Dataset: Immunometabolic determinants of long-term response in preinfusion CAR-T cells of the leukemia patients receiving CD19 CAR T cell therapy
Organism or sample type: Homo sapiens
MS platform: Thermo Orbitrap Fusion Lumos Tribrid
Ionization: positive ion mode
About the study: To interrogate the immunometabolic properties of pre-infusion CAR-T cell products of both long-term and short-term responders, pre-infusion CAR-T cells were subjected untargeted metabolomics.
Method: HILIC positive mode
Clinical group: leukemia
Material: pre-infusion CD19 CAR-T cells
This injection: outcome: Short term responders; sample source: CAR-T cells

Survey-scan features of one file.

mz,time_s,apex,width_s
262.9070,712,3.0e5,30
680.4798,712,2.0e5,10
164.9300,720,2.3e5,37
241.0234,720,1.6e5,39
83.0603,722,5.4e5,7
74.0964,722,7.1e5,8
111.0552,722,2.4e5,4
74.0964,725,6.9e5,4
266.1730,725,1.0e5,112
81.0447,733,2.8e5,32
74.0964,733,6.8e5,5
83.0603,736,5.5e5,4
74.0964,737,6.8e5,3
107.9667,738,1.1e5,80
131.1178,740,8.5e5,9
124.0869,742,3.6e5,4
123.0553,745,8.8e5,13
85.0760,746,7.7e5,2
115.0865,746,4.6e5,9
131.1178,748,7.0e5,3
124.0869,748,9.7e5,3
85.0760,748,8.9e5,2
123.0553,750,7.8e5,4
115.0865,752,4.3e5,5
83.0603,753,5.0e5,5
131.1178,755,6.6e5,3
124.0869,757,9.8e5,7
98.0712,757,5.6e5,7
115.0865,757,4.2e5,3
131.1178,758,6.1e5,2
178.2833,758,9.5e4,3
123.0553,759,8.0e5,7
85.0760,760,9.8e5,2
123.0553,761,7.7e5,2
74.0964,762,7.4e5,22
131.1178,762,6.7e5,18
100.0756,762,4.5e5,55
98.0712,765,1.1e6,3
85.0760,765,9.8e5,4
140.0818,765,2.3e5,4
110.0712,765,1.5e5,4
122.0713,765,1.4e5,4
123.0553,765,8.1e5,8
253.0206,766,1.1e5,46
162.9069,766,9.4e4,77
110.0712,770,2.1e5,3
124.0523,774,9.3e5,23
74.0964,774,7.3e5,12
83.0603,775,6.8e5,15
101.0709,775,3.3e5,4
239.1061,776,9.2e4,25
83.0603,777,7.9e5,4
81.0446,777,5.1e5,49
140.0818,777,3.1e5,2
101.0709,779,5.6e5,2
140.0817,779,3.0e5,2
131.1178,780,6.7e5,5
74.0964,785,8.2e5,11
385.1836,785,9.7e4,93
140.0818,785,5.4e5,2
122.0713,785,3.3e5,3
110.0712,785,3.2e5,2
163.0978,785,2.9e5,5
112.0868,785,1.6e5,9
84.0443,785,1.2e5,13
179.0927,785,1.1e5,9
96.0556,785,9.0e4,8
74.0964,788,9.6e5,5
131.1178,788,6.6e5,117
341.1576,788,1.4e5,84
98.0712,789,8.7e5,4
310.1148,793,3.2e5,69
74.0964,794,9.8e5,7
98.0712,796,9.1e5,4
124.0523,797,7.9e5,5
124.0523,800,7.7e5,6
140.0818,800,3.3e5,2
163.0977,803,1.7e5,9
112.0868,803,1.4e5,12
149.0822,803,9.1e4,10
74.0964,804,1.0e6,4
126.1025,804,1.1e5,14
125.0903,805,2.1e5,10
282.2216,805,9.2e4,36
124.0523,807,7.9e5,11
537.5352,809,1.0e5,28
140.0818,811,4.1e5,2
154.0724,812,9.4e4,69
191.1067,814,9.3e4,114
178.2840,815,1.1e5,28
126.1026,816,1.5e5,4
136.0869,816,1.1e5,4
153.1135,816,9.3e4,4
98.0712,817,9.8e5,3
124.0523,818,8.7e5,44
178.2854,819,9.6e4,7
113.1072,820,8.3e5,6
299.1486,821,1.0e5,43
101.0709,821,6.2e5,2
97.0760,821,4.9e5,26
140.0818,822,4.4e5,2
163.0978,822,3.5e5,5
136.0869,822,1.5e5,8
113.1072,824,8.1e5,2
190.1088,826,1.2e5,8
358.2225,827,9.3e4,43
112.0869,827,4.0e5,3
122.0713,827,3.5e5,5
110.0712,827,3.4e5,5
126.1025,827,2.5e5,9
138.1025,827,1.8e5,8
165.1133,827,1.5e5,8
149.0822,827,1.4e5,9
137.0821,827,1.3e5,9
128.1182,827,1.1e5,4
113.0709,828,8.5e5,3
178.2831,828,1.2e5,13
96.0556,828,1.0e5,9
113.1072,828,8.3e5,5
114.0913,828,6.0e5,60
399.1996,828,9.6e4,38
137.0457,830,1.1e5,17
539.1633,831,9.0e4,7
680.4797,832,9.2e4,68
482.4048,833,1.1e5,104
99.0552,834,8.6e5,2
126.1025,834,2.6e5,3
149.0822,834,1.2e5,3
159.1167,834,9.2e4,45
140.0818,836,5.4e5,3
163.0978,836,3.3e5,13
101.0709,838,8.8e5,4
128.0818,838,9.2e4,13
110.0712,840,6.4e5,2
122.0713,840,6.2e5,2
112.0869,840,5.5e5,3
126.1025,840,5.3e5,3
140.0818,840,5.0e5,2
136.0869,840,2.5e5,9
138.1025,840,1.8e5,5
165.1134,840,1.8e5,5
155.9742,841,1.2e5,5
197.0008,841,1.1e5,3
98.0712,842,9.0e5,2
234.1126,844,9.2e4,40
114.0913,846,5.9e5,18
140.0818,846,3.9e5,4
142.0975,846,9.3e4,8
113.1072,846,8.8e5,13
151.0754,846,9.6e4,9
113.1072,848,7.9e5,2
98.0712,849,7.5e5,2
134.0712,853,8.9e4,13
113.1072,853,8.5e5,6
137.0821,853,1.1e5,7
138.1025,853,1.0e5,7
164.1069,854,1.0e5,38
387.1994,854,9.3e4,33
186.2314,855,9.6e4,21
114.0913,856,6.7e5,21
153.1135,856,1.4e5,6
142.0976,856,9.1e4,4
101.0709,857,8.0e5,2
113.0709,857,7.4e5,5
110.0712,857,4.4e5,3
140.0818,857,4.3e5,3
122.0713,857,4.1e5,3
126.1025,857,3.2e5,3
163.0978,857,3.2e5,6
112.0869,857,3.0e5,3
149.0822,857,2.0e5,3
86.0838,857,1.9e5,4
136.0869,857,1.6e5,8
76.0393,857,1.3e5,7
128.1182,857,1.3e5,7
119.0815,857,1.3e5,5
101.0345,857,1.2e5,8
179.0928,857,1.1e5,8
96.0556,857,1.1e5,8
190.1087,857,1.1e5,5
100.0505,857,9.1e4,7
161.0821,857,1.2e5,7
309.2061,857,1.0e5,62
404.2279,859,1.0e5,70
113.1072,859,8.3e5,3
178.2841,860,1.3e5,12
124.0523,861,6.8e5,4
186.2119,861,1.0e5,35
149.1325,863,1.0e5,34
101.0709,864,9.0e5,4
140.0818,864,8.1e5,2
110.0712,864,6.3e5,4
122.0713,864,5.5e5,4
163.0978,864,5.1e5,3
138.1025,864,2.2e5,4
137.0821,864,1.8e5,4
190.1087,864,1.7e5,4
96.0556,864,1.7e5,4
101.0345,864,1.5e5,4
107.0603,864,1.0e5,60
84.0443,864,9.7e4,4
155.9742,864,9.3e4,6
142.0975,864,9.2e4,4
216.1233,866,9.4e4,53
178.2842,867,1.2e5,14
369.1892,867,1.0e5,101
140.0818,870,5.4e5,3
128.0818,870,1.2e5,21
113.1072,871,8.8e5,11
418.2437,871,1.2e5,17
285.1697,871,1.2e5,99
127.0753,871,9.9e4,54
311.1476,871,9.4e4,10
155.9742,872,1.5e5,4
114.0913,872,6.4e5,7
186.2118,872,9.0e4,5
74.0600,873,1.8e5,5
85.0396,873,1.7e5,7
120.0556,873,1.2e5,8
110.0712,873,4.9e5,5
122.0713,873,3.7e5,4
163.0977,873,3.4e5,3
151.0974,873,3.0e5,5
136.0869,873,2.6e5,3
149.0822,873,2.5e5,4
190.1087,873,2.0e5,4
137.0821,873,1.9e5,8
165.1133,873,1.8e5,3
176.0931,873,1.3e5,3
188.0928,873,1.2e5,4
204.1241,873,1.1e5,4
175.0979,873,1.1e5,3
177.1133,873,9.9e4,3
134.0712,873,9.9e4,4
97.0760,874,7.8e5,20
112.0869,874,4.3e5,4
140.0818,874,4.2e5,4
229.2357,874,9.6e4,53
126.1025,874,3.3e5,5
119.0815,874,1.5e5,8
101.0345,874,1.3e5,13
178.1088,874,1.1e5,4
230.1391,874,9.0e4,26
114.1106,876,9.1e4,33
140.0818,878,3.9e5,2
450.2697,878,9.1e4,35
113.1072,879,8.4e5,3
153.0910,880,2.0e5,96
186.2119,880,9.5e4,6
343.1737,881,9.7e4,78
119.0815,882,1.0e5,2
237.1850,882,9.5e4,121
97.0760,883,9.0e5,8
140.0818,883,4.7e5,4
122.0713,883,4.5e5,4
178.2847,883,1.4e5,10
79.0416,883,9.0e4,23
339.1796,884,9.1e4,80
114.0913,885,6.6e5,12
281.1381,885,1.1e5,58
680.4798,885,1.0e5,34
448.2541,885,9.8e4,37
299.1488,885,9.3e4,14
343.1738,886,9.2e4,9
178.1088,887,1.6e5,4
192.1243,887,1.4e5,7
176.0930,887,1.1e5,7
124.0839,887,1.1e5,14
234.1126,887,1.1e5,7
270.1700,888,9.1e4,15
113.1072,889,8.9e5,6
126.1025,891,4.6e5,3
148.0870,891,9.8e4,5
113.1072,892,9.8e5,5
97.0759,894,1.0e6,5
140.0818,894,1.0e6,3
163.0977,894,6.4e5,3
109.1011,894,2.8e5,118
179.0928,894,2.7e5,6
101.0345,894,2.4e5,3
165.1134,894,2.3e5,7
119.0815,894,2.1e5,5
126.0661,894,1.7e5,3
96.0555,894,1.7e5,10
161.0821,894,1.7e5,10
167.0927,894,1.4e5,6
229.1195,894,1.1e5,5
188.0930,894,1.1e5,6
175.0977,894,1.1e5,6
182.0925,894,1.0e5,7
165.0770,894,1.0e5,4
125.0820,894,9.9e4,4
243.1349,894,9.3e4,4
400.3056,896,9.5e4,16
